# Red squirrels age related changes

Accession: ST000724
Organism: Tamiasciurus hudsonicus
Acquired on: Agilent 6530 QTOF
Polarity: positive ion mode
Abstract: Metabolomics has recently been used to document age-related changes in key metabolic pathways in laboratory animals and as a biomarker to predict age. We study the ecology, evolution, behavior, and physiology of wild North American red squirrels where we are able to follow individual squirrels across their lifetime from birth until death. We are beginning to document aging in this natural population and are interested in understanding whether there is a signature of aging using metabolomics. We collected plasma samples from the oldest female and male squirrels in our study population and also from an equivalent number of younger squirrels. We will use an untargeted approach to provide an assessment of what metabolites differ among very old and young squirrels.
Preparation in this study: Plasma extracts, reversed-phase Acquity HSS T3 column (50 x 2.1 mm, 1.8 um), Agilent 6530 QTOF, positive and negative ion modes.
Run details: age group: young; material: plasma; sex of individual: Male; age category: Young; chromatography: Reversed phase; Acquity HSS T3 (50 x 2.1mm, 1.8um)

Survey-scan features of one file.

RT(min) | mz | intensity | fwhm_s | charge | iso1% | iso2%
22.61 | 551.332 | 8.2e3 | 3 | - | - | -
22.61 | 240.099 | 8.1e3 | 3 | - | - | -
22.61 | 291.648 | 7.5e3 | 4 | 2 | 39 | -
22.61 | 312.161 | 6.3e3 | 3 | 2 | 32 | -
22.61 | 626.299 | 5.7e3 | 3 | 1 | 38 | -
22.61 | 577.338 | 4.0e3 | 2 | 2 | 51 | -
22.61 | 310.163 | 3.6e3 | 3 | - | - | -
22.61 | 609.325 | 3.4e3 | 4 | - | - | -
22.61 | 616.270 | 3.3e3 | 5 | - | - | -
22.61 | 184.073 | 3.1e3 | 3 | - | - | -
22.61 | 807.022 | 2.9e3 | 2 | 2 | 70 | -
22.61 | 283.660 | 2.7e3 | 2 | - | - | -
22.61 | 842.999 | 2.7e3 | 3 | - | - | -
22.61 | 837.009 | 2.4e3 | 3 | 2 | 83 | -
22.61 | 549.835 | 2.4e3 | 3 | - | - | -
22.61 | 834.002 | 2.2e3 | 2 | 2 | 100 | -
22.61 | 811.014 | 2.2e3 | 2 | 2 | 74 | -
22.61 | 665.299 | 2.1e3 | 4 | - | - | -
22.62 | 464.316 | 7.7e3 | 5 | - | - | -
22.62 | 399.309 | 4.4e3 | 3 | - | - | -
22.62 | 620.300 | 4.2e3 | 3 | - | - | -
22.62 | 260.641 | 4.1e3 | 2 | - | - | -
22.62 | 998.699 | 2.7e3 | 3 | - | - | -
22.62 | 451.318 | 2.7e3 | 4 | - | - | -
22.62 | 408.776 | 2.5e3 | 4 | 2 | 74 | -
22.62 | 784.507 | 2.4e3 | 3 | - | - | -
22.62 | 287.660 | 2.3e3 | 6 | - | - | -
22.62 | 360.710 | 2.2e3 | 2 | - | - | -
22.63 | 504.312 | 1.2e4 | 3 | 1 | 29 | -
22.63 | 558.352 | 1.2e4 | 7 | 1 | 35 | -
22.63 | 494.358 | 7.1e3 | 4 | 1 | 33 | -
22.63 | 614.341 | 6.7e3 | 6 | 1 | 43 | -
22.63 | 800.033 | 2.8e3 | 4 | 2 | 76 | -
22.63 | 618.273 | 2.5e3 | 5 | - | - | -
22.64 | 535.348 | 8.8e3 | 4 | 2 | 49 | -
22.64 | 604.313 | 8.2e3 | 6 | - | - | -
22.64 | 415.320 | 8.1e3 | 4 | - | - | -
22.64 | 672.420 | 7.7e3 | 3 | 1 | 51 | 27
22.64 | 452.315 | 4.4e3 | 4 | - | - | -
22.64 | 142.990 | 4.3e3 | 14 | - | - | -
22.64 | 516.342 | 4.2e3 | 2 | - | - | -
22.64 | 126.086 | 2.6e3 | 5 | - | - | -
22.64 | 707.475 | 2.2e3 | 3 | - | - | -
22.64 | 714.433 | 2.2e3 | 4 | 1 | 69 | 97
22.64 | 273.666 | 1.3e4 | 2 | - | - | -
22.64 | 99.969 | 1.3e4 | 14 | - | - | -
22.64 | 140.995 | 1.2e4 | 14 | - | - | -
22.64 | 335.257 | 7.4e3 | 3 | - | - | -
22.64 | 475.337 | 6.2e3 | 3 | 1 | 30 | -
22.64 | 352.180 | 4.9e3 | 4 | - | - | -
22.64 | 424.778 | 4.7e3 | 2 | - | - | -
22.64 | 487.352 | 4.0e3 | 5 | - | - | -
22.64 | 293.183 | 3.9e3 | 3 | - | - | -
22.64 | 174.958 | 3.7e3 | 13 | - | - | -
22.64 | 182.972 | 3.6e3 | 5 | - | - | -
22.64 | 588.321 | 3.4e3 | 2 | - | - | -
22.64 | 123.116 | 3.0e3 | 2 | - | - | -
22.64 | 684.426 | 2.9e3 | 3 | - | - | -
22.64 | 603.304 | 2.8e3 | 3 | - | - | -
22.64 | 453.327 | 2.5e3 | 4 | - | - | -
22.64 | 147.953 | 2.3e3 | 15 | - | - | -
22.64 | 592.338 | 2.3e3 | 2 | - | - | -
22.64 | 110.009 | 2.3e3 | 13 | - | - | -
22.64 | 133.930 | 2.3e3 | 14 | - | - | -
22.64 | 664.451 | 2.1e3 | 2 | - | - | -
22.65 | 168.982 | 1.3e4 | 10 | 1 | 18 | -
22.65 | 443.204 | 1.2e4 | 4 | 1 | 27 | -
22.65 | 321.241 | 1.1e4 | 2 | - | - | -
22.65 | 309.243 | 9.3e3 | 3 | - | - | -
22.65 | 466.328 | 6.6e3 | 2 | 1 | 42 | -
22.65 | 212.120 | 6.2e3 | 3 | 2 | 28 | -
22.65 | 382.209 | 6.0e3 | 2 | 1 | 38 | -
22.65 | 414.233 | 4.8e3 | 3 | - | - | -
22.65 | 423.238 | 4.8e3 | 3 | - | - | -
22.65 | 286.230 | 4.2e3 | 2 | - | - | -
22.65 | 439.206 | 3.8e3 | 3 | - | - | -
22.65 | 127.961 | 3.6e3 | 10 | - | - | -
22.65 | 173.962 | 3.4e3 | 13 | - | - | -
22.65 | 540.498 | 3.1e3 | 4 | - | - | -
22.65 | 331.280 | 3.0e3 | 2 | - | - | -
22.65 | 98.962 | 2.8e3 | 13 | - | - | -
22.65 | 455.314 | 2.4e3 | 3 | - | - | -
22.65 | 302.223 | 2.4e3 | 3 | - | - | -
22.65 | 176.954 | 2.3e3 | 13 | - | - | -
22.65 | 698.434 | 2.2e3 | 2 | - | - | -
22.66 | 419.316 | 1.2e4 | 2 | - | - | -
22.66 | 964.661 | 1.2e4 | 2 | 1 | 59 | -
22.66 | 257.228 | 9.3e3 | 3 | - | - | -
22.66 | 436.341 | 7.6e3 | 2 | - | - | -
22.66 | 574.386 | 6.5e3 | 2 | - | - | -
22.66 | 730.461 | 4.6e3 | 2 | 1 | 47 | -
22.66 | 596.373 | 4.5e3 | 2 | - | - | -
22.66 | 608.334 | 3.4e3 | 3 | - | - | -
22.66 | 882.514 | 3.1e3 | 4 | - | - | -
22.66 | 870.558 | 2.9e3 | 3 | - | - | -
22.66 | 636.589 | 2.5e3 | 3 | - | - | -
22.66 | 865.541 | 2.4e3 | 3 | - | - | -
22.67 | 550.384 | 8.0e3 | 3 | - | - | -
22.67 | 583.888 | 4.6e3 | 2 | 2 | 72 | -
22.67 | 441.762 | 3.3e3 | 2 | - | - | -
22.67 | 967.121 | 2.7e3 | 2 | - | - | -
22.67 | 440.764 | 2.4e3 | 2 | - | - | -
22.68 | 553.830 | 9.3e3 | 5 | - | - | -
22.68 | 811.013 | 3.0e3 | 5 | - | - | -
22.69 | 815.511 | 7.5e3 | 5 | - | - | -
22.70 | 506.358 | 5.9e3 | 5 | 1 | 34 | -
22.72 | 813.011 | 6.6e3 | 5 | 2 | 70 | -
22.72 | 548.827 | 5.9e3 | 5 | - | - | -
22.72 | 622.408 | 4.4e3 | 5 | - | - | -
22.72 | 810.514 | 3.8e3 | 3 | 1 | 56 | 83
22.72 | 554.832 | 3.7e3 | 7 | - | - | -
22.72 | 816.511 | 2.9e3 | 7 | - | - | -
22.73 | 291.648 | 9.3e3 | 6 | 2 | 35 | -
22.73 | 312.161 | 7.4e3 | 6 | 2 | 35 | -
22.73 | 289.650 | 7.2e3 | 4 | - | - | -
22.73 | 551.832 | 6.1e3 | 6 | - | - | -
22.73 | 806.528 | 5.9e3 | 5 | 1 | 31 | -
22.73 | 784.001 | 5.5e3 | 3 | 2 | 89 | -
22.73 | 522.822 | 5.1e3 | 4 | - | - | -
22.73 | 550.830 | 4.4e3 | 5 | - | - | -
22.73 | 809.544 | 4.3e3 | 3 | - | - | -
22.73 | 260.640 | 3.8e3 | 2 | - | - | -
22.74 | 619.294 | 1.2e4 | 4 | 1 | 48 | 19
22.74 | 522.336 | 1.1e4 | 4 | - | - | -
22.74 | 329.247 | 8.0e3 | 3 | 1 | 21 | -
22.74 | 627.469 | 6.6e3 | 2 | - | - | -
22.74 | 217.194 | 5.4e3 | 3 | - | - | -
22.74 | 608.326 | 5.2e3 | 5 | 1 | 41 | -
22.74 | 445.783 | 4.4e3 | 3 | 1 | 39 | -
22.74 | 163.147 | 4.1e3 | 3 | - | - | -
22.74 | 651.320 | 2.9e3 | 4 | 1 | 52 | -
22.74 | 616.273 | 2.6e3 | 2 | - | - | -
22.74 | 563.825 | 2.3e3 | 3 | - | - | -
22.74 | 618.269 | 2.3e3 | 2 | - | - | -
22.74 | 361.170 | 1.3e4 | 3 | - | - | -
22.74 | 459.806 | 1.0e4 | 2 | 2 | 53 | -
22.74 | 343.195 | 8.6e3 | 3 | - | - | -
22.74 | 549.354 | 8.1e3 | 7 | - | - | -
22.74 | 562.329 | 7.7e3 | 3 | - | - | -
22.74 | 441.294 | 7.1e3 | 4 | - | - | -
22.74 | 694.456 | 4.0e3 | 4 | - | - | -
22.74 | 872.577 | 3.6e3 | 2 | 1 | 64 | -
22.74 | 287.235 | 3.4e3 | 2 | - | - | -
22.74 | 866.549 | 2.9e3 | 4 | 1 | 59 | -
22.74 | 884.537 | 2.4e3 | 8 | 1 | 86 | -
22.74 | 198.127 | 2.3e3 | 4 | - | - | -
22.75 | 385.272 | 1.1e4 | 4 | 1 | 26 | -
22.75 | 614.344 | 8.6e3 | 5 | - | - | -
22.75 | 339.286 | 7.6e3 | 3 | 1 | 25 | -
22.75 | 104.107 | 5.8e3 | 7 | - | - | -
22.75 | 842.552 | 5.8e3 | 4 | - | - | -
22.75 | 374.325 | 5.7e3 | 3 | - | - | -
22.75 | 848.574 | 5.6e3 | 3 | 1 | 54 | -
22.75 | 363.291 | 4.9e3 | 2 | - | - | -
22.75 | 693.461 | 4.0e3 | 4 | - | - | -
22.75 | 605.311 | 3.7e3 | 4 | - | - | -
22.75 | 598.301 | 3.4e3 | 3 | - | - | -
22.75 | 532.346 | 3.1e3 | 5 | - | - | -
22.75 | 818.023 | 3.0e3 | 3 | 2 | 93 | -
22.75 | 695.451 | 2.4e3 | 4 | - | - | -
22.75 | 861.539 | 2.2e3 | 4 | - | - | -
22.76 | 281.248 | 1.4e4 | 3 | - | - | -
22.76 | 556.357 | 1.2e4 | 3 | - | - | -
22.76 | 309.240 | 1.0e4 | 3 | - | - | -
22.76 | 335.253 | 8.2e3 | 4 | - | - | -
22.76 | 604.315 | 7.2e3 | 5 | 1 | 49 | 49
22.76 | 520.341 | 5.6e3 | 16 | - | - | -
22.76 | 341.166 | 5.4e3 | 5 | - | - | -
22.76 | 698.437 | 5.1e3 | 3 | - | - | -
22.76 | 263.236 | 5.0e3 | 3 | - | - | -
22.76 | 545.374 | 4.5e3 | 4 | - | - | -
22.76 | 677.466 | 3.4e3 | 5 | - | - | -
22.76 | 565.341 | 3.3e3 | 3 | 2 | 65 | -
22.76 | 566.338 | 3.2e3 | 9 | - | - | -
22.76 | 551.616 | 3.2e3 | 3 | - | - | -
22.76 | 704.448 | 2.6e3 | 5 | 1 | 61 | -
22.76 | 570.358 | 2.2e3 | 5 | - | - | -
22.76 | 730.459 | 2.2e3 | 4 | - | - | -
22.76 | 864.542 | 2.2e3 | 4 | - | - | -
22.76 | 862.543 | 2.2e3 | 4 | - | - | -
22.77 | 335.167 | 1.3e4 | 4 | 1 | 28 | -
22.77 | 508.344 | 1.2e4 | 2 | - | - | -
22.77 | 362.190 | 1.2e4 | 4 | - | - | -
22.77 | 271.242 | 9.7e3 | 3 | 1 | 23 | -
22.77 | 434.789 | 9.5e3 | 3 | - | - | -
22.77 | 160.101 | 7.3e3 | 4 | 2 | 25 | -
22.77 | 376.172 | 6.3e3 | 4 | - | - | -
22.77 | 435.296 | 5.7e3 | 2 | - | - | -
22.77 | 542.325 | 5.3e3 | 12 | - | - | -
22.77 | 341.162 | 5.2e3 | 4 | - | - | -
22.77 | 366.191 | 5.1e3 | 5 | - | - | -
22.77 | 303.658 | 4.6e3 | 3 | - | - | -
22.77 | 455.320 | 4.6e3 | 5 | - | - | -
22.77 | 360.219 | 4.1e3 | 3 | - | - | -
22.77 | 670.408 | 3.9e3 | 4 | - | - | -
22.77 | 377.171 | 3.0e3 | 3 | - | - | -
22.77 | 719.453 | 2.5e3 | 3 | - | - | -
22.77 | 648.427 | 2.4e3 | 4 | - | - | -
22.77 | 610.398 | 2.4e3 | 4 | - | - | -
22.77 | 856.559 | 2.3e3 | 12 | 1 | 67 | -
22.77 | 465.314 | 2.2e3 | 3 | - | - | -
22.78 | 411.251 | 1.2e4 | 3 | 1 | 26 | -
22.78 | 294.671 | 9.7e3 | 4 | - | - | -
22.78 | 330.164 | 5.6e3 | 4 | 1 | 36 | -
22.78 | 282.166 | 5.4e3 | 3 | - | - | -
22.78 | 389.270 | 4.8e3 | 4 | 1 | 36 | -
22.78 | 180.615 | 4.2e3 | 4 | - | - | -
22.78 | 467.207 | 4.0e3 | 4 | - | - | -
22.78 | 443.309 | 4.0e3 | 6 | - | - | -
22.78 | 650.435 | 3.6e3 | 3 | - | - | -
22.78 | 334.169 | 3.1e3 | 4 | - | - | -
22.78 | 430.180 | 2.7e3 | 3 | - | - | -
22.78 | 569.354 | 2.3e3 | 7 | - | - | -
22.78 | 581.368 | 2.1e3 | 3 | - | - | -
22.79 | 325.267 | 1.1e4 | 3 | - | - | -
22.79 | 477.355 | 6.4e3 | 4 | 1 | 39 | -
22.79 | 631.449 | 3.8e3 | 9 | 1 | 48 | -
22.79 | 639.397 | 2.6e3 | 4 | - | - | -
22.79 | 756.477 | 2.5e3 | 4 | 1 | 65 | -
22.79 | 475.331 | 2.3e3 | 9 | - | - | -
22.79 | 333.257 | 2.1e3 | 4 | - | - | -
22.79 | 288.234 | 3.9e3 | 3 | - | - | -
22.79 | 702.444 | 2.9e3 | 4 | - | - | -
22.79 | 323.257 | 2.7e3 | 9 | - | - | -
22.79 | 445.331 | 2.6e3 | 6 | - | - | -
22.79 | 353.262 | 2.5e3 | 5 | - | - | -
22.80 | 457.339 | 1.3e4 | 5 | 1 | 30 | -
22.80 | 365.265 | 6.0e3 | 5 | 1 | 38 | -
22.80 | 627.427 | 5.5e3 | 3 | - | - | -
22.80 | 629.432 | 3.8e3 | 3 | - | - | -
22.80 | 428.788 | 2.7e3 | 6 | - | - | -
22.80 | 189.162 | 2.5e3 | 5 | - | - | -
22.80 | 625.419 | 2.1e3 | 3 | - | - | -
22.81 | 545.505 | 1.2e4 | 3 | - | - | -
22.81 | 817.674 | 1.1e4 | 3 | 1 | 55 | -
22.81 | 545.397 | 8.3e3 | 2 | - | - | -
22.81 | 501.375 | 7.6e3 | 3 | - | - | -
22.81 | 177.164 | 5.9e3 | 3 | - | - | -
22.81 | 589.429 | 5.9e3 | 3 | 1 | 46 | -
22.81 | 203.179 | 5.7e3 | 3 | - | - | -
22.81 | 633.456 | 5.0e3 | 6 | 1 | 62 | -
22.81 | 205.195 | 4.6e3 | 3 | - | - | -
22.81 | 109.101 | 4.5e3 | 3 | - | - | -
22.81 | 721.502 | 3.0e3 | 3 | - | - | -
22.81 | 206.632 | 2.7e3 | 4 | - | - | -
22.81 | 135.116 | 2.6e3 | 3 | - | - | -
22.81 | 95.086 | 2.6e3 | 3 | - | - | -
22.82 | 149.132 | 1.4e4 | 3 | 1 | 11 | -
22.82 | 191.179 | 8.4e3 | 3 | - | - | -
22.82 | 497.463 | 4.5e3 | 2 | - | - | -
22.82 | 665.452 | 3.0e3 | 2 | - | - | -
22.82 | 367.283 | 2.8e3 | 8 | - | - | -
22.82 | 686.639 | 2.4e3 | 6 | 1 | 57 | -
22.82 | 187.982 | 2.2e3 | 7 | - | - | -
22.83 | 530.359 | 1.2e4 | 3 | - | - | -
22.83 | 252.642 | 1.0e4 | 3 | - | - | -
22.83 | 144.065 | 2.5e3 | 5 | - | - | -
22.84 | 718.465 | 6.4e3 | 4 | 1 | 42 | 21
22.84 | 182.969 | 5.5e3 | 11 | - | - | -
22.84 | 531.353 | 5.1e3 | 3 | - | - | -
22.84 | 223.169 | 3.8e3 | 4 | - | - | -
22.84 | 521.343 | 3.6e3 | 7 | - | - | -
22.84 | 716.458 | 3.0e3 | 4 | 1 | 47 | -
22.84 | 694.466 | 2.4e3 | 3 | - | - | -
22.84 | 559.352 | 2.2e3 | 8 | - | - | -
22.84 | 521.832 | 2.1e3 | 2 | - | - | -
22.84 | 496.343 | 1.1e4 | 14 | - | - | -
22.84 | 297.658 | 6.4e3 | 3 | 2 | 31 | -
22.84 | 453.336 | 5.6e3 | 5 | - | - | -
22.84 | 633.313 | 4.7e3 | 2 | - | - | -
22.84 | 557.359 | 4.0e3 | 3 | - | - | -
22.84 | 619.320 | 3.5e3 | 3 | - | - | -
22.84 | 318.173 | 3.3e3 | 4 | - | - | -
22.84 | 447.344 | 3.3e3 | 6 | - | - | -
22.84 | 298.655 | 2.8e3 | 3 | - | - | -
22.84 | 620.326 | 2.8e3 | 4 | - | - | -
22.84 | 454.331 | 2.3e3 | 7 | - | - | -
22.84 | 584.372 | 2.3e3 | 3 | - | - | -
22.84 | 541.390 | 2.2e3 | 4 | - | - | -
22.85 | 373.308 | 3.9e3 | 4 | - | - | -
22.85 | 405.301 | 3.8e3 | 4 | - | - | -
22.85 | 576.396 | 3.8e3 | 4 | - | - | -
22.85 | 598.386 | 3.2e3 | 3 | - | - | -
22.85 | 696.433 | 2.7e3 | 4 | - | - | -
22.86 | 406.321 | 2.3e3 | 2 | - | - | -
22.87 | 385.239 | 5.5e3 | 5 | - | - | -
22.87 | 283.659 | 2.4e3 | 3 | - | - | -
22.88 | 274.673 | 8.9e3 | 4 | - | - | -
22.88 | 402.795 | 5.0e3 | 3 | 2 | 68 | -
22.88 | 425.231 | 4.2e3 | 4 | - | - | -
22.88 | 338.202 | 3.7e3 | 4 | - | - | -
22.88 | 573.410 | 3.6e3 | 3 | - | - | -
22.88 | 591.390 | 3.3e3 | 3 | - | - | -
22.88 | 374.726 | 2.9e3 | 4 | - | - | -
22.88 | 768.456 | 2.7e3 | 3 | - | - | -
22.88 | 854.550 | 2.6e3 | 12 | 1 | 62 | -
22.88 | 868.542 | 2.5e3 | 7 | - | - | -
22.88 | 381.768 | 2.2e3 | 2 | - | - | -
22.89 | 393.220 | 1.1e4 | 4 | 1 | 29 | -
22.89 | 518.325 | 9.9e3 | 9 | - | - | -
22.89 | 352.202 | 9.8e3 | 4 | - | - | -
22.89 | 379.275 | 9.2e3 | 4 | - | - | -
22.89 | 351.232 | 8.9e3 | 2 | - | - | -
22.89 | 341.203 | 8.1e3 | 4 | - | - | -
22.89 | 301.211 | 7.6e3 | 5 | 1 | 21 | -
22.89 | 345.211 | 6.8e3 | 5 | 1 | 29 | -
22.89 | 399.220 | 6.5e3 | 2 | - | - | -
22.89 | 253.650 | 6.5e3 | 4 | - | - | -
22.89 | 600.373 | 5.8e3 | 2 | - | - | -
22.89 | 730.465 | 4.7e3 | 3 | 1 | 48 | -
22.89 | 503.368 | 4.4e3 | 3 | - | - | -
22.89 | 416.224 | 4.4e3 | 4 | - | - | -
22.89 | 601.435 | 4.2e3 | 3 | - | - | -
22.89 | 411.248 | 4.0e3 | 3 | - | - | -
22.89 | 406.178 | 3.9e3 | 4 | - | - | -
22.89 | 712.456 | 3.7e3 | 5 | 1 | 57 | 57
22.89 | 626.455 | 3.5e3 | 2 | - | - | -
22.89 | 327.223 | 3.3e3 | 3 | - | - | -
22.89 | 844.560 | 3.2e3 | 6 | - | - | -
22.89 | 852.551 | 3.2e3 | 4 | - | - | -
22.89 | 780.534 | 3.1e3 | 3 | 1 | 60 | -
22.89 | 676.452 | 2.7e3 | 3 | 1 | 61 | -
22.89 | 636.433 | 2.3e3 | 3 | - | - | -
22.89 | 420.245 | 2.2e3 | 4 | - | - | -
22.89 | 407.269 | 2.2e3 | 4 | - | - | -
22.89 | 832.562 | 2.1e3 | 9 | 1 | 71 | -
22.89 | 574.388 | 1.3e4 | 3 | - | - | -
22.89 | 307.267 | 9.4e3 | 3 | - | - | -
22.89 | 168.614 | 8.1e3 | 4 | - | - | -
22.89 | 523.361 | 7.2e3 | 4 | - | - | -
22.89 | 331.262 | 6.7e3 | 3 | - | - | -
22.89 | 599.396 | 5.9e3 | 3 | - | - | -
22.89 | 408.309 | 5.8e3 | 4 | - | - | -
22.89 | 353.244 | 5.3e3 | 3 | - | - | -
22.89 | 712.449 | 3.8e3 | 5 | 1 | 55 | 55
22.89 | 370.218 | 3.3e3 | 4 | - | - | -
22.89 | 690.460 | 2.8e3 | 3 | - | - | -
22.89 | 409.312 | 2.8e3 | 4 | - | - | -
22.89 | 189.127 | 2.7e3 | 4 | - | - | -
22.89 | 812.541 | 2.5e3 | 3 | - | - | -
22.89 | 635.444 | 2.5e3 | 4 | - | - | -
22.89 | 627.432 | 2.3e3 | 6 | - | - | -
22.89 | 629.437 | 2.3e3 | 9 | - | - | -
22.89 | 782.554 | 2.2e3 | 20 | - | - | -
22.89 | 710.437 | 2.1e3 | 2 | - | - | -
22.90 | 363.185 | 9.4e3 | 5 | - | - | -
22.90 | 393.296 | 6.8e3 | 10 | 1 | 26 | -
22.90 | 375.233 | 4.7e3 | 3 | - | - | -
22.90 | 858.577 | 4.0e3 | 4 | 1 | 75 | 42
22.90 | 557.378 | 3.2e3 | 4 | - | - | -
22.90 | 365.185 | 2.9e3 | 5 | - | - | -
22.90 | 485.307 | 2.8e3 | 4 | - | - | -
22.90 | 356.287 | 2.6e3 | 4 | - | - | -
22.91 | 435.324 | 3.1e3 | 7 | - | - | -
22.91 | 563.393 | 3.0e3 | 8 | - | - | -
22.91 | 461.324 | 2.1e3 | 5 | - | - | -
22.92 | 545.385 | 6.9e3 | 5 | - | - | -
22.92 | 167.069 | 2.5e3 | 14 | - | - | -
22.92 | 305.022 | 2.2e3 | 5 | - | - | -
22.93 | 213.639 | 3.6e3 | 4 | - | - | -
22.93 | 483.348 | 2.4e3 | 14 | - | - | -
22.93 | 634.463 | 2.3e3 | 2 | - | - | -
22.94 | 161.606 | 1.1e4 | 3 | - | - | -
22.94 | 154.017 | 5.4e3 | 3 | - | - | -
22.94 | 657.422 | 3.0e3 | 7 | 1 | 58 | -
22.94 | 182.120 | 5.9e3 | 3 | - | - | -
22.94 | 85.101 | 3.1e3 | 4 | - | - | -
22.94 | 300.169 | 2.2e3 | 3 | - | - | -
22.95 | 57.070 | 4.3e3 | 4 | - | - | -
22.95 | 563.271 | 3.6e3 | 4 | - | - | -
22.95 | 71.086 | 3.5e3 | 4 | - | - | -
22.95 | 607.446 | 2.7e3 | 5 | - | - | -
22.95 | 606.440 | 2.4e3 | 5 | - | - | -
22.95 | 422.787 | 2.2e3 | 4 | - | - | -
22.96 | 283.263 | 1.1e4 | 3 | - | - | -
22.96 | 547.368 | 9.4e3 | 3 | - | - | -
22.96 | 367.219 | 8.9e3 | 3 | - | - | -
22.96 | 339.283 | 7.2e3 | 6 | - | - | -
22.96 | 368.207 | 6.9e3 | 4 | - | - | -
22.96 | 363.259 | 5.1e3 | 4 | - | - | -
22.96 | 836.549 | 5.0e3 | 3 | 1 | 44 | -
22.96 | 497.350 | 4.8e3 | 21 | 1 | 38 | -
22.96 | 561.387 | 4.7e3 | 6 | 1 | 36 | -
22.96 | 305.243 | 3.9e3 | 5 | - | - | -
22.96 | 806.555 | 3.3e3 | 5 | 1 | 61 | -
22.96 | 405.240 | 3.2e3 | 4 | - | - | -
22.96 | 858.565 | 3.0e3 | 3 | - | - | -
22.96 | 346.261 | 3.0e3 | 4 | - | - | -
22.96 | 549.383 | 2.9e3 | 6 | - | - | -
22.96 | 548.379 | 2.6e3 | 7 | - | - | -
22.96 | 335.258 | 2.6e3 | 5 | - | - | -
22.96 | 887.577 | 2.4e3 | 11 | 1 | 78 | -
22.96 | 386.208 | 2.2e3 | 3 | - | - | -
22.96 | 618.464 | 2.2e3 | 6 | - | - | -
22.96 | 832.569 | 2.1e3 | 16 | - | - | -
22.96 | 659.435 | 2.1e3 | 7 | - | - | -
22.97 | 327.228 | 1.4e4 | 4 | 1 | 21 | -
22.97 | 337.184 | 7.7e3 | 3 | 1 | 24 | -
22.97 | 383.310 | 6.8e3 | 3 | 1 | 28 | -
22.97 | 467.209 | 6.6e3 | 4 | 1 | 28 | -
